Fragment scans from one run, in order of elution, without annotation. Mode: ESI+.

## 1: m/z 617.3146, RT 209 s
• 84.0464 → 18
• 86.0984 → 32
• 101.0729 → 45
• 102.0569 → 22
• 120.0825 → 36
• 132.1042 → 71
• 169.1364 → 88
• 173.1311 → 27
• 197.1319 → 87
• 199.0746 → 20
• 201.1267 → 18
• 214.1588 → 24
• 215.1427 → 39
• 216.1016 → 39
• 217.1370 → 34
• 219.1378 → 79
• 231.1046 → 20
• 240.1013 → 16
• 243.1382 → 49
• 245.1329 → 35
• 258.1136 → 25
• 326.1768 → 100
• 327.1776 → 36
• 328.1724 → 30
• 329.1838 → 17
• 346.1820 → 35
• 355.2409 → 22
• 371.1989 → 96
• 372.2024 → 18
• 391.6973 → 18
• 423.2310 → 26
• 457.2167 → 24
• 475.2272 → 33
• 484.2855 → 16
• 540.0156 → 15
• 570.3024 → 34

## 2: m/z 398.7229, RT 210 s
• 70.0666 → 6
• 84.0462 → 9
• 86.0981 → 11
• 115.0891 → 4
• 119.0519 → 9
• 120.0824 → 9
• 123.0458 → 7
• 129.1037 → 5
• 136.0783 → 100
• 137.0818 → 9
• 147.0450 → 5
• 165.0579 → 17
• 182.0842 → 17
• 183.1525 → 27
• 211.1487 → 10
• 228.1758 → 5
• 247.1111 → 8
• 249.1644 → 26
• 277.1592 → 8
• 292.1368 → 6

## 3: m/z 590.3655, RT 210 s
• 70.0674 → 9
• 86.0982 → 13
• 120.0828 → 13
• 129.1043 → 13
• 136.0780 → 29
• 166.0893 → 9
• 185.1674 → 21
• 213.1632 → 7
• 233.1324 → 100
• 234.1355 → 16
• 261.1279 → 57
• 262.1309 → 10
• 279.1385 → 5
• 281.1544 → 52
• 282.1571 → 9
• 341.1528 → 8
• 378.2089 → 96
• 379.2130 → 21
• 387.1982 → 4

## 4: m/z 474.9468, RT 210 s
• 70.0670 → 11
• 84.0466 → 18
• 84.0831 → 19
• 86.0987 → 34
• 102.0575 → 6
• 103.0569 → 6
• 110.0724 → 12
• 120.0827 → 100
• 121.0855 → 9
• 129.1044 → 78
• 130.0523 → 67
• 131.0552 → 6
• 132.1031 → 6
• 136.0779 → 49
• 147.0788 → 32
• 152.1467 → 7
• 173.1311 → 6
• 183.1516 → 20
• 185.1710 → 6
• 200.1416 → 14
• 201.1268 → 9
• 207.1174 → 11
• 211.1491 → 7
• 215.1423 → 10
• 217.1391 → 7
• 226.1241 → 15
• 228.1395 → 6
• 229.1587 → 17
• 231.1279 → 10
• 235.1127 → 8
• 244.1338 → 20
• 247.1468 → 6
• 254.1556 → 6
• 313.1562 → 6
• 331.1671 → 9
• 444.2605 → 8

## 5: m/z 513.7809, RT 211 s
• 70.0673 → 10
• 110.0728 → 13
• 120.0825 → 10
• 127.0879 → 5
• 136.0774 → 100
• 137.0805 → 11
• 155.0835 → 32
• 156.0790 → 58
• 157.0811 → 5
• 183.1516 → 17
• 217.1366 → 46
• 218.1394 → 7
• 235.1473 → 26
• 236.1507 → 4
• 240.1734 → 6
• 245.1314 → 14
• 252.1375 → 13
• 263.1429 → 5
• 269.1657 → 6
• 337.2279 → 33
• 338.2307 → 7
• 365.2234 → 19
• 366.2203 → 17
• 423.2402 → 21
• 424.2440 → 5

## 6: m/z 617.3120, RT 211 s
• 84.0462 → 11
• 86.0984 → 22
• 101.0726 → 18
• 102.0563 → 13
• 120.0827 → 26
• 129.1044 → 12
• 132.1032 → 29
• 169.1359 → 48
• 173.1299 → 17
• 197.1307 → 40
• 199.0744 → 20
• 200.1418 → 37
• 201.1273 → 12
• 216.1009 → 51
• 217.1363 → 21
• 219.1370 → 43
• 226.0853 → 20
• 228.1369 → 22
• 244.0957 → 100
• 245.0997 → 13
• 245.1314 → 22
• 326.1761 → 49
• 327.1751 → 17
• 328.1714 → 18
• 341.1134 → 17
• 346.1814 → 16
• 358.1409 → 80
• 359.1414 → 12
• 371.1966 → 13
• 423.2287 → 12
• 457.2138 → 11
• 471.2245 → 19
• 475.2266 → 16
• 540.0134 → 32
• 558.0240 → 12
• 570.2993 → 15

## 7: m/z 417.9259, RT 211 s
• 70.0670 → 18
• 84.0825 → 14
• 86.0982 → 12
• 112.0883 → 10
• 115.0882 → 6
• 119.0504 → 6
• 129.1039 → 83
• 130.1066 → 6
• 136.0775 → 100
• 137.0807 → 9
• 159.0934 → 9
• 181.1355 → 6
• 183.1513 → 20
• 185.1675 → 6
• 188.0735 → 10
• 210.1630 → 9
• 212.1424 → 9
• 230.1529 → 39
• 233.1318 → 21
• 235.1469 → 15
• 239.1534 → 31
• 254.1536 → 14
• 256.1705 → 21
• 261.1273 → 11
• 270.1849 → 7
• 275.1535 → 16
• 295.1694 → 9
• 311.2116 → 16
• 321.1607 → 10
• 325.2263 → 6
• 329.2227 → 35
• 330.2261 → 6
• 338.1858 → 8
• 353.2233 → 7
• 369.2552 → 10
• 402.2195 → 7

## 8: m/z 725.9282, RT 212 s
• 70.0671 → 5
• 86.0984 → 4
• 147.0782 → 16
• 169.1355 → 39
• 170.1387 → 5
• 185.1671 → 23
• 197.1313 → 20
• 213.1263 → 5
• 213.1619 → 15
• 227.1063 → 6
• 241.1213 → 8
• 244.1323 → 100
• 245.1348 → 13
• 310.2168 → 12
• 369.2183 → 15
• 371.1972 → 4
• 407.1989 → 4
• 440.2571 → 14
• 504.2507 → 16
• 505.2538 → 5
• 521.7884 → 15
• 522.2894 → 8
• 539.3251 → 19
• 540.3291 → 6
• 619.8512 → 11
• 620.3519 → 10
• 636.3796 → 8

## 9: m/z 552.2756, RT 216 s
• 84.0454 → 4
• 101.0717 → 6
• 136.0758 → 100
• 137.0790 → 9
• 141.0667 → 4
• 165.0549 → 12
• 182.0815 → 17
• 183.1496 → 29
• 211.1449 → 15
• 247.1078 → 9
• 268.1658 → 16
• 292.1302 → 11
• 293.1147 → 14
• 299.1397 → 54
• 300.1419 → 11
• 327.1349 → 27
• 328.1375 → 7
• 351.2039 → 11
• 369.2137 → 7
• 426.2042 → 5

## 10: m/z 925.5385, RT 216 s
• 183.1498 → 5
• 186.0877 → 15
• 199.1088 → 5
• 211.1450 → 10
• 257.1614 → 5
• 285.1560 → 34
• 286.1592 → 5
• 294.1823 → 10
• 312.1928 → 60
• 313.1956 → 10
• 330.2033 → 44
• 331.2062 → 9
• 382.2086 → 6
• 431.2514 → 27
• 432.2546 → 6
• 497.2715 → 4
• 596.3416 → 27
• 597.3464 → 9
• 623.3770 → 5
• 641.3885 → 100
• 642.3911 → 35
• 643.3941 → 7
• 740.4571 → 4
• 925.5381 → 39

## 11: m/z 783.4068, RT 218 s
• 136.0755 → 25
• 147.0754 → 13
• 217.1330 → 37
• 218.1364 → 6
• 227.1019 → 6
• 235.1432 → 28
• 236.1463 → 4
• 244.1286 → 100
• 245.1291 → 32
• 246.1315 → 6
• 263.1385 → 19
• 264.1411 → 4
• 360.1923 → 11
• 502.2762 → 6
• 530.2802 → 11
• 530.7816 → 11
• 531.2809 → 4
• 616.3199 → 4
• 652.3412 → 26
• 652.8428 → 23
• 653.3427 → 9
• 703.3501 → 5
• 780.3860 → 7
• 781.3891 → 5
• 783.4077 → 9

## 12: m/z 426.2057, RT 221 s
• 86.0964 → 5
• 120.0808 → 5
• 126.0914 → 4
• 147.0446 → 10
• 180.1014 → 100
• 181.1044 → 12

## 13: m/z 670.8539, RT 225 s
• 110.0716 → 11
• 120.0812 → 6
• 136.0756 → 24
• 155.0818 → 8
• 173.1287 → 67
• 174.1316 → 7
• 183.1498 → 6
• 201.1235 → 100
• 202.1264 → 11
• 217.1337 → 23
• 233.1283 → 5
• 235.1450 → 10
• 245.1283 → 13
• 252.1341 → 6
• 255.1702 → 5
• 261.1237 → 6
• 270.1199 → 35
• 271.1213 → 4
• 300.1922 → 48
• 301.1949 → 8
• 317.6694 → 6
• 337.2238 → 17
• 365.2188 → 11
• 439.7299 → 10
• 440.2318 → 5
• 474.2823 → 8
• 480.2565 → 11
• 502.2778 → 15
• 503.2811 → 5
• 521.2622 → 12
• 521.7638 → 7
• 537.2784 → 11
• 617.3051 → 6
• 634.3314 → 69
• 635.3342 → 25
• 636.3362 → 5

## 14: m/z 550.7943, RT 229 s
• 70.0663 → 12
• 120.0810 → 7
• 133.0611 → 6
• 136.0761 → 37
• 155.0822 → 27
• 183.1497 → 22
• 213.0881 → 17
• 217.1341 → 28
• 218.1399 → 5
• 230.1144 → 100
• 231.1172 → 13
• 235.1448 → 22
• 236.1470 → 4
• 240.1712 → 8
• 245.1285 → 19
• 252.1350 → 15
• 263.1392 → 11
• 337.2246 → 46
• 338.2284 → 10
• 365.2194 → 27
• 366.2230 → 6
• 399.2039 → 12

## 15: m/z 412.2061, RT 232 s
• 103.0561 → 9
• 120.0830 → 100
• 121.0861 → 10
• 130.0670 → 6
• 132.0828 → 6
• 153.0209 → 7
• 157.0625 → 7
• 159.0944 → 25
• 165.0216 → 5
• 170.0626 → 5
• 175.1224 → 8
• 177.0586 → 4
• 188.0742 → 6
• 249.1278 → 4
• 270.1266 → 6
• 277.0391 → 15
• 288.1396 → 5
• 326.1669 → 6
• 344.1790 → 9
• 361.2043 → 19

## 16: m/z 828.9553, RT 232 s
• 136.0780 → 100
• 137.0819 → 9
• 155.0844 → 23
• 181.1003 → 54
• 183.1527 → 15
• 211.1478 → 11
• 227.1068 → 21
• 240.1750 → 13
• 264.1393 → 9
• 268.1707 → 24
• 275.1079 → 17
• 283.1489 → 21
• 292.1345 → 57
• 293.1378 → 9
• 311.1447 → 24
• 339.2451 → 11
• 349.1578 → 24
• 351.2092 → 14
• 358.2041 → 90
• 359.2068 → 13
• 367.2413 → 16
• 374.2461 → 11
• 379.2044 → 11
• 399.1736 → 10
• 478.2750 → 10
• 489.2754 → 16
• 521.2695 → 21
• 527.2355 → 12
• 654.8794 → 11
• 655.3820 → 10
• 658.3672 → 10
• 683.3918 → 19
• 683.8926 → 14
• 772.4122 → 59
• 773.4162 → 24
• 828.9557 → 79

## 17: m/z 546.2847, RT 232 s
• 70.0671 → 17
• 86.0987 → 16
• 104.0549 → 32
• 110.0732 → 8
• 120.0827 → 21
• 129.1059 → 11
• 136.0782 → 16
• 155.0863 → 6
• 156.0800 → 5
• 159.0936 → 14
• 173.1137 → 5
• 181.1005 → 19
• 183.1527 → 100
• 184.1560 → 12
• 188.0741 → 26
• 201.1100 → 41
• 205.1000 → 42
• 211.1474 → 66
• 212.1509 → 10
• 217.1384 → 7
• 227.1067 → 5
• 229.1049 → 49
• 229.1577 → 13
• 230.1120 → 9
• 245.1317 → 5
• 263.1422 → 10
• 294.1870 → 10
• 318.1873 → 49
• 319.1897 → 10
• 324.1792 → 9
• 342.1914 → 79
• 343.1952 → 16
• 344.1906 → 6
• 415.2413 → 50
• 416.2441 → 16
• 546.2838 → 44

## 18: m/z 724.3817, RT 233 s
• 86.0986 → 37
• 120.0830 → 44
• 129.1042 → 16
• 132.1038 → 20
• 169.1363 → 68
• 173.1305 → 18
• 183.1528 → 19
• 187.1476 → 19
• 197.1320 → 57
• 211.1478 → 18
• 215.1430 → 35
• 216.1023 → 17
• 217.1372 → 20
• 229.1045 → 19
• 233.1539 → 100
• 245.1312 → 21
• 285.1237 → 23
• 326.1775 → 81
• 327.1771 → 25
• 328.1722 → 22
• 342.1902 → 33
• 346.1816 → 20
• 354.2090 → 22
• 380.1816 → 19
• 391.6982 → 18
• 475.2278 → 20
• 485.2508 → 30
• 542.2968 → 17
• 542.7612 → 24
• 543.2616 → 19
• 551.7650 → 17
• 570.3029 → 17
• 658.8340 → 17
• 659.3380 → 17
• 671.3487 → 24
• 721.3719 → 30

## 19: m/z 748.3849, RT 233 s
• 104.0552 → 9
• 175.1114 → 5
• 183.1530 → 51
• 184.1559 → 6
• 185.0960 → 15
• 188.0742 → 5
• 203.1067 → 13
• 205.1016 → 13
• 211.1485 → 56
• 212.1513 → 7
• 314.1235 → 7
• 316.1390 → 14
• 318.1877 → 25
• 319.1910 → 5
• 334.1496 → 5
• 342.1920 → 10
• 415.2428 → 100
• 416.2455 → 28
• 431.2051 → 9
• 544.2906 → 7
• 546.2858 → 16
• 547.2878 → 5
• 748.3851 → 10

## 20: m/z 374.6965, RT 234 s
• 70.0672 → 5
• 86.0988 → 8
• 104.0541 → 14
• 118.0677 → 11
• 130.0683 → 13
• 130.0884 → 27
• 132.0836 → 19
• 141.0687 → 11
• 142.0686 → 9
• 144.0833 → 18
• 146.0630 → 62
• 147.0667 → 7
• 157.0999 → 8
• 159.0953 → 46
• 160.0980 → 5
• 170.0626 → 8
• 175.1123 → 20
• 181.1015 → 7
• 183.1529 → 12
• 185.0962 → 32
• 188.0743 → 100
• 189.0783 → 16
• 203.1068 → 18
• 205.1027 → 10
• 246.1493 → 7
• 272.1133 → 4
• 314.1241 → 8
• 316.1393 → 7

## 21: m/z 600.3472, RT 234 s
• 70.0671 → 14
• 86.0980 → 100
• 110.0730 → 31
• 120.0826 → 50
• 129.1042 → 39
• 136.0771 → 34
• 143.1226 → 18
• 166.0880 → 16
• 171.1161 → 24
• 173.1316 → 20
• 183.1536 → 21
• 185.1722 → 15
• 187.0767 → 21
• 199.1837 → 82
• 200.1438 → 22
• 201.1283 → 25
• 207.1167 → 67
• 212.0965 → 21
• 227.1810 → 30
• 228.1407 → 19
• 229.1212 → 24
• 229.1593 → 43
• 230.1153 → 20
• 246.1487 → 20
• 277.1595 → 19
• 284.2024 → 25
• 300.1602 → 30
• 319.2491 → 16
• 326.1429 → 21
• 337.2580 → 21
• 338.2617 → 48
• 343.1683 → 17
• 413.2463 → 31
• 462.2770 → 23
• 463.2800 → 92
• 464.2800 → 51

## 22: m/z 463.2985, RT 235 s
• 86.0983 → 22
• 120.0825 → 100
• 121.0857 → 9
• 191.1206 → 84
• 192.1237 → 11
• 219.1159 → 33
• 220.1191 → 5
• 233.1685 → 10
• 245.1895 → 18

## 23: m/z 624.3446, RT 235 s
• 116.0723 → 8
• 189.0892 → 4
• 217.0853 → 7
• 477.9966 → 4
• 540.0129 → 11
• 622.0374 → 100

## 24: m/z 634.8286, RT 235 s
• 70.0672 → 8
• 86.0984 → 6
• 120.0820 → 6
• 130.0520 → 11
• 136.0776 → 8
• 147.0782 → 18
• 228.1381 → 11
• 229.0979 → 5
• 233.1319 → 10
• 243.1119 → 9
• 246.1481 → 8
• 256.1476 → 8
• 261.1284 → 6
• 279.1378 → 100
• 280.1410 → 18
• 284.1427 → 12
• 340.1281 → 4
• 342.1821 → 9
• 357.1563 → 11
• 359.2084 → 7
• 390.1830 → 5
• 442.2048 → 5
• 470.2417 → 9
• 504.2269 → 6
• 529.2875 → 4
• 536.2409 → 8
• 584.3950 → 5
• 600.2860 → 5
• 612.3917 → 11
• 617.3129 → 12

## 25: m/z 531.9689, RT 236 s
• 70.0666 → 13
• 72.0840 → 11
• 84.0830 → 9
• 86.0975 → 15
• 103.0561 → 7
• 110.0720 → 9
• 120.0824 → 100
• 121.0845 → 9
• 129.1040 → 46
• 136.0773 → 21
• 141.1038 → 15
• 169.0986 → 23
• 169.1361 → 7
• 180.1030 → 8
• 186.1248 → 16
• 197.1294 → 6
• 199.1110 → 24
• 217.1369 → 30
• 218.1431 → 7
• 219.1524 → 39
• 220.1559 → 10
• 227.1060 → 50
• 228.1118 → 6
• 229.1576 → 14
• 240.1403 → 13
• 245.1303 → 19
• 246.1838 → 8
• 247.1469 → 34
• 269.1635 → 9
• 326.1749 → 15
• 333.1948 → 7
• 374.1738 → 8
• 462.2438 → 9
• 462.2722 → 9
• 516.7984 → 7
• 517.2956 → 8

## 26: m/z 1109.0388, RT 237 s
• 86.0977 → 5
• 183.1500 → 16
• 184.1091 → 6
• 205.0983 → 6
• 211.1454 → 26
• 212.1042 → 41
• 309.1573 → 6
• 316.1517 → 10
• 318.1827 → 8
• 394.2463 → 5
• 413.2051 → 8
• 415.2365 → 100
• 416.2394 → 23
• 422.2422 → 13
• 462.2685 → 13
• 480.2809 → 8
• 498.2897 → 6
• 527.2496 → 11
• 546.2789 → 10
• 624.3007 → 6
• 737.3872 → 10
• 845.4149 → 11
• 845.9161 → 10
• 846.4182 → 5
• 848.9208 → 4
• 950.9635 → 41
• 951.4650 → 38
• 951.9669 → 24
• 952.4683 → 12
• 952.9664 → 4
• 1006.4918 → 6
• 1006.9945 → 5
• 1007.5001 → 6
• 1008.0051 → 4
• 1109.0385 → 86

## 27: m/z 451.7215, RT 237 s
• 70.0665 → 7
• 86.0985 → 15
• 102.0543 → 5
• 119.0482 → 4
• 120.0822 → 38
• 129.1015 → 6
• 132.1020 → 14
• 136.0761 → 100
• 137.0800 → 10
• 159.0895 → 5
• 169.0995 → 11
• 180.1034 → 5
• 183.1498 → 4
• 197.1305 → 8
• 199.1082 → 15
• 207.1131 → 53
• 208.1157 → 8
• 227.1070 → 16
• 235.1100 → 45
• 236.1129 → 6
• 243.1338 → 9
• 261.1238 → 4
• 283.1480 → 11
• 290.2135 → 4
• 311.1406 → 6
• 340.1891 → 5
• 358.2002 → 9
• 382.1751 → 8
• 433.3353 → 7

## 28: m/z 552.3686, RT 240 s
• 70.0650 → 6
• 86.0960 → 4
• 183.1468 → 35
• 184.1498 → 5
• 211.1413 → 50
• 212.1439 → 6
• 229.1517 → 100
• 230.1548 → 14
• 324.2230 → 12
• 342.2342 → 6
• 439.2861 → 5
• 552.3683 → 14

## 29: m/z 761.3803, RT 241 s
• 120.0793 → 12
• 147.0740 → 19
• 159.1104 → 10
• 217.1300 → 8
• 227.0988 → 9
• 231.1668 → 7
• 244.1259 → 100
• 245.1270 → 19
• 269.1040 → 13
• 278.1469 → 7
• 296.1216 → 9
• 296.1552 → 11
• 323.1668 → 8
• 324.1525 → 13
• 337.2193 → 15
• 365.2133 → 15
• 380.1664 → 15
• 392.1874 → 14
• 393.1717 → 20
• 395.2235 → 8
• 397.1597 → 13
• 411.1828 → 11
• 485.2333 → 15
• 485.7348 → 9
• 526.2640 → 8
• 533.7590 → 9
• 609.3299 → 8
• 623.8038 → 9
• 641.3444 → 12
• 673.3321 → 15
• 682.3398 → 15
• 682.8417 → 11
• 747.8620 → 16
• 748.3608 → 12
• 748.8613 → 9
• 759.3273 → 8

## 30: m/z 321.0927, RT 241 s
• 120.0781 → 6
• 123.0424 → 100
• 124.0465 → 5
• 135.0429 → 24
• 137.0607 → 4
• 141.0520 → 19
• 153.0544 → 10
• 163.0380 → 12
• 165.0500 → 5
• 167.0318 → 66
• 181.0470 → 18
• 181.9765 → 5
• 199.9840 → 7

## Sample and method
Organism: Mus musculus
Mass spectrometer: impact
Method: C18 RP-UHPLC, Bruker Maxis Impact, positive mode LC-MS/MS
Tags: GNPS, Metabolomics, mus musculus
